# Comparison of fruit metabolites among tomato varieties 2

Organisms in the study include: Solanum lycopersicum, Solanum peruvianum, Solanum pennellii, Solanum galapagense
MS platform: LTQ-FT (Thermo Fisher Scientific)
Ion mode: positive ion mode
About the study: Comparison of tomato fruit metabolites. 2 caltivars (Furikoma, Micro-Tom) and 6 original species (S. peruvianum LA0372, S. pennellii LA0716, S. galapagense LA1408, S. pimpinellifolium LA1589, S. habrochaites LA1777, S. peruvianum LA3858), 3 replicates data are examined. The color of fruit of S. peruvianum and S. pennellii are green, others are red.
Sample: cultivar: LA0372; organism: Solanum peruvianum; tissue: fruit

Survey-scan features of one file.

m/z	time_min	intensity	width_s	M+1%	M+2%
382.029	14.78	9.1e3	16	-	-
984.355	14.82	2.5e4	8	-	-
251.139	14.82	2.0e4	8	-	-
388.124	14.85	5.0e4	10	-	-
266.232	14.85	2.8e4	16	-	-
327.107	14.88	3.0e4	12	-	-
198.185	14.88	1.5e4	35	-	-
541.280	14.88	9.9e3	32	-	-
379.038	14.92	5.2e4	92	-	-
249.206	14.92	3.4e4	16	-	-
376.042	14.92	1.6e4	12	-	-
207.159	14.95	1.1e4	45	-	-
812.417	14.95	8.3e3	16	-	-
819.414	14.95	5.4e3	24	-	-
235.203	14.95	4.3e3	10	-	-
294.264	14.98	2.8e4	35	-	-
531.317	14.98	2.3e4	8	-	-
252.217	14.98	1.2e4	105	-	-
517.155	15.01	4.7e4	12	-	-
610.211	15.01	1.1e4	36	-	-
631.198	15.05	2.7e4	10	-	-
441.160	15.05	2.0e4	10	-	-
309.191	15.05	1.8e4	8	-	-
142.097	15.08	3.2e4	38	-	-
540.228	15.08	2.8e4	8	-	-
381.035	15.08	1.8e4	178	-	-
176.013	15.12	3.8e3	10	-	-
343.102	15.16	1.4e4	8	-	-
295.139	15.16	1.3e4	8	-	-
332.134	15.19	6.2e4	10	-	-
1102.698	15.19	2.9e4	235	-	-
333.118	15.19	2.8e4	8	-	-
143.118	15.19	1.3e4	45	-	-
142.098	15.22	3.6e4	17	-	-
810.378	15.22	1.3e4	41	-	-
612.207	15.26	1.2e4	52	-	-
610.273	15.29	2.1e4	105	-	-
382.029	15.29	1.2e4	87	-	-
249.206	15.36	3.6e4	13	-	-
309.998	15.36	1.1e4	52	-	-
359.097	15.40	3.3e4	11	-	-
810.881	15.40	9.8e3	51	-	-
505.155	15.44	3.1e4	13	-	-
483.208	15.44	1.6e4	11	-	-
391.284	15.44	1.2e4	62	-	-
342.154	15.47	4.2e4	8	-	-
488.169	15.47	2.2e4	8	-	-
709.196	15.47	1.5e4	13	-	-
1103.701	15.47	1.1e4	95	-	-
207.159	15.47	8.8e3	20	-	-
284.207	15.51	4.9e4	8	-	-
249.206	15.51	3.4e4	14	18	-
142.097	15.51	3.2e4	15	-	-
522.181	15.54	2.6e4	13	-	-
256.175	15.54	2.5e4	10	-	-
343.102	15.54	1.9e4	14	-	-
541.280	15.54	1.4e4	27	-	-
198.185	15.54	1.3e4	49	-	-
609.290	15.57	1.9e4	156	-	-
1123.676	15.57	1.1e4	52	-	-
812.418	15.57	1.1e4	33	-	-
391.284	15.57	9.0e3	40	-	-
810.933	15.61	9.4e3	28	-	-
236.184	15.64	3.8e4	12	-	-
236.114	15.64	8.4e3	70	-	-
151.075	15.67	5.4e4	10	-	-
531.170	15.71	3.1e4	8	-	-
441.160	15.71	1.4e4	8	-	-
470.356	15.71	8.4e3	26	-	-
1118.682	15.71	4.9e3	18	-	-
195.088	15.74	1.9e4	53	-	-
1119.724	15.74	1.5e4	84	-	-
235.177	15.74	1.4e4	10	-	-
1139.649	15.74	8.2e3	24	-	-
609.298	15.74	7.9e3	40	-	-
565.249	15.77	6.4e4	8	-	-
298.097	15.77	2.3e4	8	-	-
298.186	15.77	2.1e4	8	-	-
380.038	15.77	5.7e3	26	-	-
340.160	15.80	3.9e4	10	-	-
265.155	15.80	3.2e4	10	-	-
207.159	15.80	8.9e3	16	-	-
199.029	15.80	6.6e3	10	-	-
906.258	15.87	5.5e4	8	-	-
540.612	15.87	3.4e4	128	-	-
411.186	15.87	1.4e4	8	-	-
308.000	15.87	1.2e4	67	-	-
142.097	15.90	3.6e4	34	-	-
428.213	15.90	3.0e4	8	-	-
294.264	15.90	2.6e4	36	-	-
198.185	15.90	1.7e4	28	-	-
541.281	15.90	1.1e4	41	-	-
1118.721	15.94	2.2e4	122	-	-
325.113	15.94	1.5e4	10	-	-
810.432	15.94	9.6e3	113	-	-
389.108	15.97	6.8e4	6	-	-
329.123	15.97	3.4e4	8	-	-
1099.449	15.97	1.7e4	6	-	-
1055.500	15.97	1.4e4	8	-	-
324.207	15.97	1.1e4	99	-	-
